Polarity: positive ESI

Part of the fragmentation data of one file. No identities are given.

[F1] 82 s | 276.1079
M/Z: 276.1079
Relative: 100

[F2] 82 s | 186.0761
M/Z: 186.0761
Relative: 100

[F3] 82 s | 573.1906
M/Z: 573.1906
Relative: 100

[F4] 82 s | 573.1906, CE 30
M/Z: 208.0581, 226.0684, 298.0894
Relative: 4, 10, 100

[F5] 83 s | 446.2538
M/Z: 446.2537
Relative: 100

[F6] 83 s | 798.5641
M/Z: 798.5641
Relative: 100

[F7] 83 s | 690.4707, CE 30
M/Z: 58.0658, 60.0815, 86.0970, 125.0000, 184.0733, 535.3949, 535.3980, 690.4719
Relative: 3, 4, 17, 8, 100, 3, 5, 25

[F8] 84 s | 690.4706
M/Z: 690.4702
Relative: 100

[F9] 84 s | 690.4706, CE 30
M/Z: 58.0657, 60.0814, 86.0970, 125.0000, 184.0733, 535.3987, 535.4376, 690.4717
Relative: 3, 4, 17, 8, 100, 5, 4, 23

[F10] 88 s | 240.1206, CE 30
M/Z: 60.0450, 67.0548, 67.9952, 69.0706, 71.0862, 75.0709, 82.8877, 83.0861, 89.0602, 93.0705, 93.1238, 97.1205, 99.1015, 135.1169, 155.1760, 158.1541, 161.9638, 185.2156, 187.0211, 209.2012, 222.1104, 240.1205
Relative: 3, 3, 2, 3, 2, 3, 2, 3, 4, 3, 2, 2, 2, 4, 3, 2, 3, 2, 2, 3, 4, 100

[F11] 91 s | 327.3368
M/Z: 327.3368
Relative: 100

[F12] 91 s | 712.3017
M/Z: 712.3017
Relative: 100

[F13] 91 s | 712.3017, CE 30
M/Z: 136.0618, 298.0966
Relative: 100, 52

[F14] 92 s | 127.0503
M/Z: 123.0554, 127.0503
Relative: 14, 100

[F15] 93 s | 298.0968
M/Z: 298.0968
Relative: 100

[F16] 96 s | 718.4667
M/Z: 718.4660
Relative: 100

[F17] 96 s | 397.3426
M/Z: 397.3426
Relative: 100

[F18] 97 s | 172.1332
M/Z: 172.1331
Relative: 100

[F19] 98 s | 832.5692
M/Z: 832.5691
Relative: 100

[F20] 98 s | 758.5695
M/Z: 758.5693
Relative: 100

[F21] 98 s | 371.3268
M/Z: 371.3269
Relative: 100

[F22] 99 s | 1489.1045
M/Z: 282.2791, 298.0968, 415.2115, 432.2382, 442.4616, 704.4868, 716.5234, 718.5385, 719.5422, 730.5394, 744.5551, 745.5570, 746.5610, 758.5328, 758.5687, 759.5722, 760.5826, 786.6013, 787.6041, 788.6094, 800.6160, 801.6194
Relative: 4, 3, 7, 4, 5, 4, 6, 11, 5, 5, 100, 46, 14, 3, 11, 5, 6, 49, 24, 9, 6, 3

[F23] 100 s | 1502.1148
M/Z: 1502.1168
Relative: 100

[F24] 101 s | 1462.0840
M/Z: 1460.0698, 1462.0842
Relative: 30, 100

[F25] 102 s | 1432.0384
M/Z: 1432.0383
Relative: 100

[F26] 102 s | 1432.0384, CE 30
M/Z: 121.1013, 575.5036, 716.5230
Relative: 4, 100, 37

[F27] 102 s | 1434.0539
M/Z: 282.2791, 415.2116, 432.2383, 688.4930, 689.4966, 690.5077, 691.5101, 692.5133, 704.5226, 716.5230, 717.5262, 718.5367, 719.5411, 730.5383, 744.5543, 745.5573, 746.5613, 758.5697, 786.6011, 787.6042, 788.6095, 800.6165
Relative: 5, 14, 7, 9, 4, 100, 42, 10, 7, 28, 12, 17, 6, 5, 61, 28, 8, 7, 34, 17, 6, 5

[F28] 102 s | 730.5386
M/Z: 730.5392
Relative: 100

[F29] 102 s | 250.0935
M/Z: 250.0935
Relative: 100

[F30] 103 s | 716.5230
M/Z: 716.5224
Relative: 100

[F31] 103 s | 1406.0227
M/Z: 1406.0226
Relative: 100

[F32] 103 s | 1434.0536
M/Z: 415.2116, 432.2381, 688.4930, 689.4963, 690.5076, 691.5101, 692.5132, 704.5222, 716.5229, 717.5261, 718.5368, 719.5413, 730.5378, 744.5543, 745.5573, 746.5612, 758.5327, 758.5695, 786.6011, 787.6042, 788.6096, 800.6164
Relative: 10, 5, 10, 4, 100, 42, 10, 7, 24, 10, 14, 5, 4, 46, 21, 6, 4, 5, 29, 14, 5, 4

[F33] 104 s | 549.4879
M/Z: 549.4879
Relative: 100

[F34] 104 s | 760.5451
M/Z: 758.5333, 760.5443
Relative: 100, 23

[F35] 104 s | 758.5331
M/Z: 758.5337
Relative: 100

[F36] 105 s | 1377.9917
M/Z: 1377.9928
Relative: 100

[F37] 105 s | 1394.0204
M/Z: 1394.0228
Relative: 100

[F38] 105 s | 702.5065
M/Z: 702.5062
Relative: 100

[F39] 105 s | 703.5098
M/Z: 702.5060, 703.5092
Relative: 100, 43

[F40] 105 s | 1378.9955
M/Z: 1377.9922, 1378.9960
Relative: 100, 83

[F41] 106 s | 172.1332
M/Z: 172.1332
Relative: 100

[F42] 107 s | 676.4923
M/Z: 676.4932
Relative: 100

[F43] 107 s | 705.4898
M/Z: 704.4860, 705.4888
Relative: 100, 42

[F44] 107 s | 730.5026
M/Z: 730.5014
Relative: 100

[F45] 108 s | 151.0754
M/Z: 150.0775, 151.0754
Relative: 27, 100

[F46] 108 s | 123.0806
M/Z: 123.0806
Relative: 100

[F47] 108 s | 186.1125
M/Z: 186.1125
Relative: 100

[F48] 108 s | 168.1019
M/Z: 168.1019
Relative: 100

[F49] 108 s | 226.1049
M/Z: 226.1050
Relative: 100

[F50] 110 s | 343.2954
M/Z: 343.2955
Relative: 100

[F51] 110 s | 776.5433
M/Z: 772.5490, 776.5436
Relative: 26, 100

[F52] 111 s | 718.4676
M/Z: 718.4682
Relative: 100

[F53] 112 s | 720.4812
M/Z: 720.4814
Relative: 100

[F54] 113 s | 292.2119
M/Z: 292.2119
Relative: 100

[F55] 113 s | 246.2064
M/Z: 246.2064
Relative: 100

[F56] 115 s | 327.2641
M/Z: 327.2641
Relative: 100

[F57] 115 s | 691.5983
M/Z: 691.5986
Relative: 100

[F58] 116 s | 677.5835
M/Z: 677.5833
Relative: 100

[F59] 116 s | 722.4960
M/Z: 718.5025, 722.4964
Relative: 15, 100

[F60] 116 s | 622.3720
M/Z: 622.3719
Relative: 100
